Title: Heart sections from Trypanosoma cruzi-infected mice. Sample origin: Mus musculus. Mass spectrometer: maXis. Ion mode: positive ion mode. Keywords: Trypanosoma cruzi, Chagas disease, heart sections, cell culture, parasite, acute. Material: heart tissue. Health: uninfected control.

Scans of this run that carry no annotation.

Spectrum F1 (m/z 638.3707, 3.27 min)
86.100=2795;
125.003=2467;
184.076=10000;
185.079=616;
497.348=478

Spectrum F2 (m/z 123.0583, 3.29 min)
78.036=2285;
80.053=10000;
96.047=1958;
105.047=1127;
123.059=9912

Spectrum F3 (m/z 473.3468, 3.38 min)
83.091=218;
85.032=2598;
89.064=275;
97.109=289;
107.052=218;
144.104=225;
145.052=296;
163.030=282;
164.994=211;
178.171=225;
184.078=718;
197.144=331;
230.942=267;
258.074=218;
279.159=204;
309.057=197;
430.304=225;
473.345=10000

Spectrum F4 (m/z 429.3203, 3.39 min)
81.074=245;
84.084=613;
84.949=354;
85.032=2404;
86.101=443;
91.057=231;
98.984=245;
125.002=415;
129.104=340;
137.103=225;
144.102=293;
146.041=293;
245.068=225;
250.057=245;
367.280=313;
369.872=313;
415.280=272;
429.322=10000

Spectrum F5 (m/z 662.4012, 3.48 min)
86.100=2712;
125.003=2339;
184.076=10000;
185.077=448

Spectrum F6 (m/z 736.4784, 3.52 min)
86.100=2515;
125.003=1873;
184.077=10000;
185.080=679

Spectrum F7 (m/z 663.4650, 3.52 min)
86.099=2229;
125.003=1891;
184.076=10000;
185.078=681;
663.467=1741

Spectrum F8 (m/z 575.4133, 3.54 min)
86.099=1431;
87.094=240;
89.063=155;
91.057=200;
93.073=189;
98.987=444;
105.074=248;
120.096=166;
125.004=880;
143.015=277;
165.940=159;
184.077=2908;
390.265=185;
393.206=237;
394.219=189;
439.338=170;
539.841=163;
575.415=10000

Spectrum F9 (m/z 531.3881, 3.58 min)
79.058=1022;
86.101=1050;
89.063=506;
90.070=384;
95.093=356;
104.097=450;
125.008=300;
127.063=394;
132.985=384;
184.077=572;
209.098=319;
277.110=300;
307.087=328;
349.195=291;
395.348=309;
439.357=347;
459.285=309;
531.389=10000

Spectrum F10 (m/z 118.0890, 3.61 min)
94.948=1230;
96.999=1538;
118.089=10000

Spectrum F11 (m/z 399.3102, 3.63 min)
86.099=1776;
97.069=770;
104.110=687;
109.103=637;
110.063=553;
111.014=653;
117.073=519;
121.104=503;
125.003=2195;
129.024=620;
139.001=687;
145.001=586;
184.078=1273;
190.929=569;
195.133=536;
253.070=503;
255.207=653;
399.309=10000

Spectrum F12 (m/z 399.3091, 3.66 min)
81.073=1096;
86.100=1063;
91.057=1163;
105.023=1096;
107.087=930;
111.014=1395;
123.059=797;
129.023=4883;
139.007=2491;
140.975=1196;
151.005=1428;
173.137=1130;
184.075=1794;
189.014=1395;
311.293=2225;
323.344=1063;
359.149=1561;
399.308=10000

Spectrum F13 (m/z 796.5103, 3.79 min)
86.100=1880;
125.003=1168;
184.076=10000;
185.078=511;
653.549=440;
655.574=433;
796.509=439

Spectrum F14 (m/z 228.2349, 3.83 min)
82.068=1230;
83.090=471;
95.074=524;
95.088=2905;
98.095=1335;
102.991=864;
106.043=1152;
109.105=1021;
112.108=314;
118.971=1047;
149.057=890;
183.118=524;
185.106=786;
228.234=10000

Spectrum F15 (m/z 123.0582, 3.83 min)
80.054=9409;
81.073=1180;
123.057=10000

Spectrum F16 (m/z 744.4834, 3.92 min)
86.100=2343;
125.003=1749;
184.076=10000;
185.079=590

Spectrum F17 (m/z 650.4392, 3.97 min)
86.099=2001;
125.002=1897;
184.076=10000;
185.079=728

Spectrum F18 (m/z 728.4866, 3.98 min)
86.099=3455;
125.003=2754;
184.076=10000;
185.079=635;
728.485=419

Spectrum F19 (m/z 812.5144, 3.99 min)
86.100=2212;
125.003=1672;
184.076=10000;
185.080=525

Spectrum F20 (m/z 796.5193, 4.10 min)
86.100=2026;
95.090=453;
125.003=1787;
184.076=10000;
185.079=963;
653.551=453

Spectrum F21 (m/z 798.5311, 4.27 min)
86.100=2275;
125.003=1287;
184.076=10000;
185.079=582;
653.550=401

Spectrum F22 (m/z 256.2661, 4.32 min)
82.068=136;
83.089=501;
84.084=2710;
97.018=146;
102.093=122;
116.109=131;
125.005=165;
142.068=175;
151.148=126;
186.142=146;
211.231=136;
238.101=156;
238.259=233;
256.267=10000

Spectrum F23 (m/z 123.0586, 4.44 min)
78.035=836;
80.053=10000;
81.057=2195;
83.065=871;
107.066=1115;
107.915=523;
123.059=8013

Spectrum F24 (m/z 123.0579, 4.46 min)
78.030=1412;
80.053=9766;
96.046=2942;
106.032=1372;
123.060=10000

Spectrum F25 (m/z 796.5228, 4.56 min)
86.100=1860;
125.003=1554;
184.076=10000;
185.079=1137;
186.080=486;
653.551=414

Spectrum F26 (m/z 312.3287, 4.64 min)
80.058=213;
81.053=236;
81.907=165;
85.105=161;
88.080=1234;
92.053=974;
100.080=246;
102.093=444;
107.065=189;
143.093=180;
154.060=288;
156.083=302;
158.160=165;
186.189=194;
230.080=269;
270.273=165;
294.321=165;
312.329=10000

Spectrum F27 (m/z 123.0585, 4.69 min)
78.037=1342;
80.053=6523;
83.064=1097;
96.047=1799;
123.059=10000

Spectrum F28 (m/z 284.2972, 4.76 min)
81.075=1907;
83.065=721;
84.085=1675;
91.058=567;
97.094=696;
173.132=902;
182.193=490;
199.037=799;
206.159=1031;
214.990=1108;
266.289=1443;
267.199=980;
284.298=10000

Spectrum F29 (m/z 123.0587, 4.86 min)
80.051=4675;
81.056=1919;
83.062=720;
96.047=2854;
106.029=1583;
113.075=839;
123.058=10000

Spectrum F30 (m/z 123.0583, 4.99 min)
80.053=7407;
85.421=403;
106.032=655;
123.058=10000

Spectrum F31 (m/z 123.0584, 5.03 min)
79.991=930;
80.054=5449;
96.030=964;
106.029=1196;
123.058=10000

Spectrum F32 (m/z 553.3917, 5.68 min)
86.099=576;
105.074=1095;
125.001=778;
157.081=1095;
174.097=1095;
176.116=1182;
184.076=1239;
184.174=1066;
312.089=951;
313.177=7783;
314.187=1210;
315.178=403;
354.215=547;
424.821=750;
534.543=634;
546.375=403;
550.624=951;
553.397=10000

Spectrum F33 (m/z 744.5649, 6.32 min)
79.057=436;
81.073=642;
86.100=1628;
91.056=552;
93.074=552;
95.089=701;
105.072=429;
125.004=1306;
184.077=10000;
385.275=528;
601.523=538;
603.535=604;
604.541=482

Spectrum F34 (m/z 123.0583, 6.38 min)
78.035=2009;
80.051=3872;
81.057=1226;
96.048=1323;
123.058=10000

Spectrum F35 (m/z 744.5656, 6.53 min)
81.073=572;
86.100=3110;
95.089=611;
125.003=1942;
184.076=10000;
185.079=429;
603.537=1077

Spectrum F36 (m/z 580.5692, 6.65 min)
79.056=577;
80.051=485;
81.073=1124;
82.069=1486;
86.100=2194;
87.100=547;
93.073=801;
96.085=955;
98.985=870;
125.004=3079;
184.076=10000;
185.080=1224;
236.242=570;
250.256=3350;
264.275=2703;
265.275=670;
282.286=716;
562.558=539

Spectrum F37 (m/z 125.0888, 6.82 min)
80.051=929;
83.065=1311;
84.062=3170;
84.083=2460;
85.941=601;
107.062=1857;
108.046=983;
125.088=10000

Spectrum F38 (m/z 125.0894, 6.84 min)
83.065=10000;
84.044=2037;
85.076=2870;
107.063=2407;
125.086=8056

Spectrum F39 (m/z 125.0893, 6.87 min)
80.053=1797;
83.064=10000;
84.049=3833;
84.066=1977;
85.044=2456;
108.087=2396;
109.959=958;
116.974=2276

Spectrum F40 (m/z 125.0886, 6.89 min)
81.052=3206;
82.066=2307;
83.064=10000;
84.046=7949;
84.061=6797;
97.052=5513;
107.063=6665

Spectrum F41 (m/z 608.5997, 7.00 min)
79.057=679;
82.068=1461;
86.099=1036;
96.084=704;
125.003=637;
184.077=3601;
238.257=448;
250.257=2830;
252.271=1377;
264.272=10000;
265.273=1053;
268.264=641;
282.281=513;
590.588=1267

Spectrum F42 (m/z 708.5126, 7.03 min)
147.120=1204;
184.075=917;
251.049=2177;
327.081=5073;
328.084=993;
383.142=4670;
384.150=1184;
439.205=8301;
440.209=2112;
495.268=10000;
496.272=3176;
551.332=4321;
552.333=1194;
607.393=3962;
608.398=1041;
663.455=1776;
664.453=1718;
708.511=850

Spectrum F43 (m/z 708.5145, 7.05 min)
147.120=1571;
251.051=2617;
307.110=695;
327.080=6143;
328.084=1107;
383.143=6714;
384.146=1218;
439.205=7559;
440.210=2441;
495.268=10000;
496.273=2944;
551.332=5210;
552.335=2047;
607.394=4336;
608.396=1809;
663.456=2935;
664.461=1421;
708.517=995

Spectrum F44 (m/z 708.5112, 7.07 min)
147.119=965;
251.048=2300;
307.111=772;
327.080=8022;
328.084=1272;
383.142=7188;
384.145=1827;
439.205=8350;
440.210=2037;
495.267=10000;
496.271=2408;
551.330=6377;
552.334=2245;
607.391=4551;
608.394=2216;
663.452=3667;
664.457=1065;
708.515=1482

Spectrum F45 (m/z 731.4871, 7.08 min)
86.099=1979;
125.003=2021;
184.075=10000;
185.078=750;
383.143=552;
495.265=497;
685.436=427;
686.441=3840;
687.441=2729;
688.441=652

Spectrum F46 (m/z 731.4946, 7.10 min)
86.099=1709;
125.001=1736;
184.076=10000;
185.078=522;
327.084=493;
383.141=525;
495.266=536;
685.439=433;
686.436=2620;
687.443=2412;
688.443=507

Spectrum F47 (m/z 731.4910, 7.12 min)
86.099=2439;
125.003=1875;
184.076=10000;
686.443=3022;
687.442=2393;
688.444=674

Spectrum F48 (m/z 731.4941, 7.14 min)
86.100=2264;
125.004=1307;
184.076=10000;
185.078=457;
686.440=2783;
687.444=2046

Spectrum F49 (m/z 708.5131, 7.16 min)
147.119=1909;
251.049=3413;
307.112=855;
327.081=9854;
328.083=2153;
383.142=8472;
384.147=1254;
439.205=7959;
440.211=2974;
495.268=10000;
496.271=2773;
551.330=4854;
552.335=1412;
607.393=4724;
608.396=1543;
663.457=2942;
664.459=1116;
708.512=1299

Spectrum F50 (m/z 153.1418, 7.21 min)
97.077=289;
98.060=333;
110.077=1311;
119.091=667;
153.142=10000

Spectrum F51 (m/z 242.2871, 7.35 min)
100.121=661;
111.042=948;
113.021=603;
129.053=833;
145.073=1149;
162.132=977;
198.220=920;
224.167=1121;
240.235=374;
242.286=10000

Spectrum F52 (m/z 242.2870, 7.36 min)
85.103=1710;
121.080=1666;
129.054=789;
200.084=1492;
200.118=965;
202.110=1009;
203.089=702;
223.169=1404;
226.107=1053;
242.288=10000

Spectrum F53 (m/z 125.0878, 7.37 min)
81.056=795;
83.046=734;
83.062=3913;
84.060=1835;
85.060=856;
107.066=2629;
125.085=10000

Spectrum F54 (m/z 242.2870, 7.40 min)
79.027=1111;
85.106=2605;
116.065=903;
124.088=1180;
129.054=1284;
145.047=1146;
199.085=695;
199.230=903;
212.107=1215;
223.160=555;
242.285=10000

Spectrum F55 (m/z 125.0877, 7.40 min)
80.052=1103;
83.065=7366;
84.058=3700;
91.044=1210;
97.078=996;
107.063=818;
109.074=1139;
125.086=10000

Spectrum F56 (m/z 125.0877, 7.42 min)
83.063=10000;
84.048=3424;
84.064=2415;
84.081=856;
97.042=1040;
97.078=1681;
107.062=1589;
125.086=6637

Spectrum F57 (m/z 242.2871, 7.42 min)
91.057=1470;
95.017=1224;
119.080=1592;
129.051=3999;
134.077=1632;
145.072=531;
147.042=1143;
164.075=898;
187.101=1266;
225.145=1346;
242.288=10000

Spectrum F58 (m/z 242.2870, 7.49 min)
83.088=1434;
85.106=1885;
93.074=984;
113.021=779;
119.085=861;
124.112=1229;
128.074=1229;
128.972=1476;
129.052=1598;
130.057=901;
145.048=1598;
147.085=1147;
157.095=1311;
160.095=1681;
183.150=1147;
222.156=1516;
226.177=451;
242.287=10000

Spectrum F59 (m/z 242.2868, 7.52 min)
115.031=765;
129.047=2153;
131.028=1914;
135.069=1914;
145.041=1483;
158.022=1675;
160.093=2106;
193.122=526;
201.099=1292;
201.126=1292;
223.167=1436;
226.220=1436;
242.288=10000

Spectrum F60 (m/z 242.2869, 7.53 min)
81.038=1021;
111.038=969;
127.034=842;
129.047=1046;
131.062=587;
145.046=816;
182.052=867;
223.167=1122;
242.286=10000
